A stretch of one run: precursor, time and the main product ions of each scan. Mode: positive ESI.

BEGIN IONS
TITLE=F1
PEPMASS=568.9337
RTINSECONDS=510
81.0205 258
81.0366 327
87.0382 327
101.0989 284
115.1117 887
116.1097 344
117.0915 999
173.1532 956
174.1513 508
175.1298 310
185.1312 370
190.9172 258
231.1917 413
232.0629 284
232.1904 405
233.1734 413
259.1138 310
283.1374 284
289.2402 276
291.2167 439
311.2178 465
312.2280 293
327.3300 284
331.2437 319
365.2870 301
424.3239 388
465.3579 276
487.3232 293
END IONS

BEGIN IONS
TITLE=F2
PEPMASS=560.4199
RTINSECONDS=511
115.0754 146
115.1130 396
117.0891 999
118.0835 250
136.1001 155
173.1543 344
175.1321 904
193.1496 336
221.1335 181
231.1958 233
233.1764 181
234.1697 198
239.1542 164
251.1897 267
275.2046 276
291.2160 276
295.1442 276
331.2034 319
344.7748 301
349.2711 198
367.2726 155
387.2534 224
425.3208 224
480.4263 301
485.3770 258
557.4574 215
557.5406 207
558.4401 215
END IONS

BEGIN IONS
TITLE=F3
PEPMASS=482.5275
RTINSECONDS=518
117.0905 252
136.0680 32
195.1787 105
208.1579 121
241.1363 131
254.2837 121
270.8619 79
282.3242 152
284.2919 68
315.1915 137
349.7675 100
365.1321 105
369.7895 95
406.7359 95
480.2633 152
480.5507 999
482.5290 184
END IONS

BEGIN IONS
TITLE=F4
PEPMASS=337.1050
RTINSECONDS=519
134.0750 215
182.0334 276
275.0960 164
316.0542 198
319.1845 207
321.3692 77
335.1406 190
335.1841 241
335.2318 198
337.1043 999
END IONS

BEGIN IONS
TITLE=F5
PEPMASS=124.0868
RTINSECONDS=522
83.0604 91
124.0864 999
END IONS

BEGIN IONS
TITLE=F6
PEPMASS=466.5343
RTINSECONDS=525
179.9999 32
215.2040 112
233.0714 117
270.1999 90
302.9934 181
304.1176 138
309.1147 138
334.7581 69
348.1970 101
424.7140 133
440.7497 80
464.3063 112
466.5348 999
END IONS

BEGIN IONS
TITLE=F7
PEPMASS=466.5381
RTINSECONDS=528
267.1568 155
272.1208 115
422.6837 108
447.0042 155
464.9531 81
466.5353 999
END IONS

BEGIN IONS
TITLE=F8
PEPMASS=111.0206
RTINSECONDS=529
100.0107 999
105.8799 653
END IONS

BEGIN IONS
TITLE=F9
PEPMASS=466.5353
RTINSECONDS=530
99.0828 333
307.1492 182
311.1620 91
385.2961 242
409.7802 197
429.3714 189
461.7981 129
463.3914 91
466.5347 999
END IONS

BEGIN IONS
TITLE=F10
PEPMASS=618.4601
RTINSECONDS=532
87.0457 210
115.0751 535
115.0928 219
115.1128 473
116.8384 158
117.0913 973
131.0668 175
157.0883 184
157.1208 245
158.1184 298
173.1175 175
173.1565 666
175.1349 999
190.8981 166
217.0837 184
231.1630 202
231.1951 447
233.1776 421
267.1544 228
291.2215 193
292.2201 184
349.2557 500
407.2979 202
454.9818 219
483.3445 193
514.7537 289
523.4061 175
538.5955 368
END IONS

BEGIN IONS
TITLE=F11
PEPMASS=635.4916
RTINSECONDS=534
81.0320 150
115.1109 999
116.1165 233
117.0908 233
173.1535 853
174.1641 162
175.1307 179
185.1342 146
190.9068 133
214.1593 158
231.1983 545
233.1358 137
233.1753 408
249.2048 233
269.7186 250
330.2393 137
388.2842 137
389.2524 204
429.2852 329
446.3163 179
447.3392 154
485.3535 142
487.3160 142
516.3465 137
545.3515 175
629.4517 137
629.9327 137
633.3663 154
END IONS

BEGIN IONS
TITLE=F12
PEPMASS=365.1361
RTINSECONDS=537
163.0801 196
211.1163 147
249.1903 161
299.1239 175
325.2084 203
363.1750 119
363.2092 154
365.1319 999
END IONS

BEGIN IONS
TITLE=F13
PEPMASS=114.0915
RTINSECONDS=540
114.0716 176
114.0913 999
114.2419 153
END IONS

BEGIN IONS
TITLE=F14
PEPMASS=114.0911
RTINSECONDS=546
113.0679 101
113.1060 62
113.8931 211
114.0675 86
114.0915 999
END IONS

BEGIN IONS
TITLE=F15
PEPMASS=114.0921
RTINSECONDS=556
114.0916 999
END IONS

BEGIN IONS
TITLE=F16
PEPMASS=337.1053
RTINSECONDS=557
128.1107 195
187.0847 119
249.1619 113
258.2783 38
259.1271 107
268.1255 132
279.2841 157
287.9670 88
309.9524 63
319.1849 145
335.1776 119
335.2214 145
337.1055 999
END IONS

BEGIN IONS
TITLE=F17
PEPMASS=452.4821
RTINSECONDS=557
125.1237 147
191.0001 279
201.1949 147
229.2686 235
254.1090 140
256.2340 154
265.0236 140
284.2901 169
317.0007 191
381.2779 44
450.3342 206
452.4811 999
END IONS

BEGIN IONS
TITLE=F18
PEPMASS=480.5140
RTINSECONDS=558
136.9799 73
225.0392 128
242.2881 94
256.2569 128
258.2810 51
261.1180 115
263.1170 64
268.1609 98
271.1105 68
307.1045 107
313.0378 115
337.1305 98
357.0596 77
378.8507 94
412.9559 26
464.5245 94
465.5040 73
474.5621 47
478.3135 60
480.5130 999
END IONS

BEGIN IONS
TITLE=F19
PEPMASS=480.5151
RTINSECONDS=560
177.1091 149
206.8972 80
226.2438 126
250.9460 80
254.2885 149
258.2703 98
267.1532 144
284.2935 86
309.1517 80
313.1387 80
344.8922 34
364.2742 86
465.5279 98
477.4277 103
478.3986 80
480.5113 999
END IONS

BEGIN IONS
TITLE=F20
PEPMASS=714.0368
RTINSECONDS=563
101.0967 390
108.0446 137
115.1107 583
116.1160 130
117.0908 650
118.0835 141
173.1537 999
174.1616 275
175.1366 186
191.1262 145
231.1953 442
233.1726 178
243.1778 152
249.2072 149
272.1990 186
272.6986 238
289.2427 197
291.2180 230
292.2174 182
308.2603 145
311.2114 156
313.1926 271
407.3136 167
428.2624 137
446.3156 171
544.3822 137
561.4061 137
619.4339 167
END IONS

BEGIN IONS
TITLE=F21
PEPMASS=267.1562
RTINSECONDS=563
115.1096 223
209.1151 89
232.1324 127
241.0365 153
249.1863 185
267.1547 999
END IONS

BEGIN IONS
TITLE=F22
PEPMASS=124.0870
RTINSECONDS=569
123.0896 229
124.0474 84
124.0863 999
END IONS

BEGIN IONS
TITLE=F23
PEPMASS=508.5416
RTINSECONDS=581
82.9806 96
191.1400 107
234.0845 68
239.0866 111
256.2657 111
257.2672 88
269.1628 56
270.3141 107
271.2710 84
272.8016 88
282.2682 92
297.8465 48
299.2952 88
337.1192 60
448.4080 68
469.3442 127
471.1623 100
493.4971 80
505.4784 103
506.0382 68
506.3474 100
506.4952 88
506.5266 119
508.5431 999
END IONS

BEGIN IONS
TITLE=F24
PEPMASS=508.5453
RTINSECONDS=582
132.0877 149
165.0514 37
182.8914 71
229.8051 71
237.2610 134
254.2480 175
256.2706 219
267.1540 56
271.2743 100
282.2820 93
284.2909 67
286.3127 123
337.1018 63
338.8290 71
380.0142 22
425.2800 82
452.4952 67
465.7744 59
469.3831 74
487.9870 56
506.5670 63
508.5450 999
END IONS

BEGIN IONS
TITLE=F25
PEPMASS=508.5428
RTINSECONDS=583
150.8367 19
237.1169 95
256.2653 51
257.2737 82
267.1540 82
284.3000 181
312.3228 57
319.2128 51
329.9798 51
342.9803 60
369.3904 67
461.3111 63
465.7831 44
466.3979 63
474.0848 76
485.0484 35
493.3424 51
504.4268 51
505.2904 54
505.3441 54
505.4158 41
506.3385 86
506.5288 98
506.5626 41
508.5453 999
END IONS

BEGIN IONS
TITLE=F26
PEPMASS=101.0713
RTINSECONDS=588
101.0705 999
END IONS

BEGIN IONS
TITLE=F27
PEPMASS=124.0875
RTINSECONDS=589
123.0904 150
123.9700 68
124.0873 999
124.1142 58
124.1386 51
END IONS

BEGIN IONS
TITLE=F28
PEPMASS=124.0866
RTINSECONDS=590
123.0907 202
124.0099 64
124.0352 79
124.0869 999
END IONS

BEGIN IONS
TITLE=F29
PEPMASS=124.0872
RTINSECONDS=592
123.0908 163
124.0365 64
124.0880 999
124.1130 54
END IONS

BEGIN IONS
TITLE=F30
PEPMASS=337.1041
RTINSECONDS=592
218.9183 87
248.9886 76
249.1458 65
253.1064 61
261.2532 141
279.1871 50
317.9831 94
319.1988 83
319.2841 94
321.1087 69
334.6996 54
335.1838 65
337.1029 999
END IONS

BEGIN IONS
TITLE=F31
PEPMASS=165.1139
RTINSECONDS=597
106.0644 999
108.0487 575
124.0882 757
125.0810 817
125.1033 666
147.0887 999
149.0759 424
END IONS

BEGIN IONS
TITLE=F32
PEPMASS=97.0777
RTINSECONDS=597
97.0754 999
END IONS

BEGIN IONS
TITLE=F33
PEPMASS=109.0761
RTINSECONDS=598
108.0798 489
109.0761 999
109.0987 612
END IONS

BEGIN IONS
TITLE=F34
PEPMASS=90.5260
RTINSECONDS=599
79.0194 999
88.0127 427
88.0210 345
90.5261 272
END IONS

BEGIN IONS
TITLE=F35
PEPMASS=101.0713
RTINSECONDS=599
79.0151 287
79.9964 149
88.0233 586
88.0722 161
97.0271 230
101.0691 999
END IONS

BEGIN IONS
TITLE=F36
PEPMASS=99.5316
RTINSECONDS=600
78.9986 588
79.0195 466
79.9983 366
87.8985 333
88.0050 999
88.0243 755
89.0035 555
90.0040 311
91.0081 333
96.0126 488
97.0072 611
97.0281 744
97.9365 278
END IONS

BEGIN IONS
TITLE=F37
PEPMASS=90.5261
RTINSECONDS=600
79.0169 274
79.0960 85
88.0237 999
88.0424 202
END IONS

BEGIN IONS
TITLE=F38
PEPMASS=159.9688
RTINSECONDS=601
84.9623 103
97.9700 184
101.9499 206
102.9557 191
113.9608 118
115.9651 264
116.9728 169
117.9472 191
117.9947 162
118.0640 147
125.9578 228
127.9323 95
131.9731 147
132.9633 110
133.9710 154
135.9653 118
138.9609 235
141.9648 169
143.9948 191
146.0230 110
148.9786 147
150.9613 279
151.9809 103
159.9685 999
END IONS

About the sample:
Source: Homo sapiens
Mass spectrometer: maXis
Study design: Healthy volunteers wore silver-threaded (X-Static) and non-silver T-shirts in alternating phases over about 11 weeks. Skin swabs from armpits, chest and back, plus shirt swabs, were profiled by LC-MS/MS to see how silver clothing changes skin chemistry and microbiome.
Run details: clinical group: healthy; method: reverse phase C18, positive ESI, Maxis Impact II; time: Week 8; material: skin swab, chest
Study: Lululemon clothes study
